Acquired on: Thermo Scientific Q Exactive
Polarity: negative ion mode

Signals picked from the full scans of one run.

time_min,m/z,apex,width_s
11.35,247.102,8.9e5,29
11.35,100.031,7.3e5,24
11.35,183.070,6.0e5,30
11.36,289.050,2.5e5,35
11.36,233.103,2.2e5,7
11.36,156.027,5.0e5,39
11.36,104.035,3.4e5,30
11.36,113.024,3.3e5,38
11.36,87.027,2.6e5,29
11.37,73.020,3.8e5,3
11.37,75.009,9.5e5,7
11.37,106.041,4.4e5,1
11.38,90.019,1.4e6,31
11.38,185.156,1.1e6,8
11.38,75.000,5.1e5,30
11.38,148.052,4.6e5,29
11.38,141.071,1.9e5,6
11.39,246.101,1.2e6,29
11.39,244.977,5.2e5,14
11.39,122.045,5.0e5,29
11.39,106.041,4.2e5,1
11.39,174.038,2.0e5,31
11.40,373.126,4.1e5,30
11.41,392.150,2.0e5,12
11.41,247.949,2.8e5,16
11.42,184.997,1.1e6,6
11.42,119.017,8.9e5,3
11.42,116.979,2.4e5,8
11.42,131.091,5.0e5,62
11.43,245.217,4.7e5,8
11.43,564.229,4.5e5,28
11.43,131.044,4.0e5,23
11.43,248.194,2.5e5,6
11.43,148.044,2.1e5,3
11.44,91.031,5.5e5,3
11.44,185.174,3.2e5,11
11.44,223.057,1.9e5,3
11.45,103.004,8.5e5,7
11.45,75.009,8.4e5,4
11.45,106.041,6.1e5,1
11.45,99.009,4.5e5,14
11.45,103.022,1.9e5,31
11.47,119.017,8.8e5,4
11.47,101.024,5.5e5,4
11.47,381.150,3.5e5,29
11.47,117.060,2.2e5,6
11.47,184.979,3.7e5,13
11.48,103.040,2.6e5,39
11.48,232.083,2.2e5,6
11.48,116.980,1.8e5,11
11.49,160.025,4.2e5,8
11.49,212.093,3.6e5,13
11.49,148.044,1.8e5,2
11.52,101.024,6.0e5,175
11.53,184.979,2.7e5,3
11.53,91.031,4.7e5,3
11.54,148.044,2.0e5,4
11.54,129.019,4.2e5,11
11.55,275.114,3.9e5,11
11.55,184.981,2.1e5,4
11.56,288.109,2.2e5,7
11.56,140.964,2.1e5,13
11.57,245.221,2.9e5,4
11.57,248.198,2.1e5,5
11.57,103.040,2.6e5,8
11.58,148.044,1.8e5,31
11.58,114.056,2.2e5,25
11.58,141.071,2.1e5,3
11.60,304.061,9.1e5,11
11.61,135.895,4.3e5,2
11.61,223.057,2.1e5,8
11.62,116.973,3.3e5,14
11.62,141.071,2.0e5,3
11.63,106.041,2.7e5,3
11.63,185.155,3.1e5,6
11.66,136.892,1.2e6,2
11.66,98.967,5.0e5,4
11.66,92.928,2.8e5,2
11.66,132.900,2.1e5,1
11.66,156.030,2.1e5,7
11.69,205.072,4.1e5,13
11.70,106.041,4.6e5,2
11.70,233.103,2.1e5,8
11.71,126.905,4.8e5,49
11.71,140.963,2.1e5,7
11.74,103.040,2.4e5,12
11.82,179.038,9.0e5,99
11.82,215.068,2.2e5,8
11.85,232.083,2.0e5,8
11.85,182.010,1.1e6,10
11.85,138.020,7.0e5,13
11.85,94.030,5.6e5,11
11.85,102.056,2.7e5,31
11.86,784.151,3.9e5,10
11.88,141.070,2.2e5,5
11.89,189.041,3.9e5,20
11.90,140.964,2.1e5,2
11.91,288.109,2.2e5,7
11.93,114.936,1.1e6,34
11.93,103.040,2.0e5,3
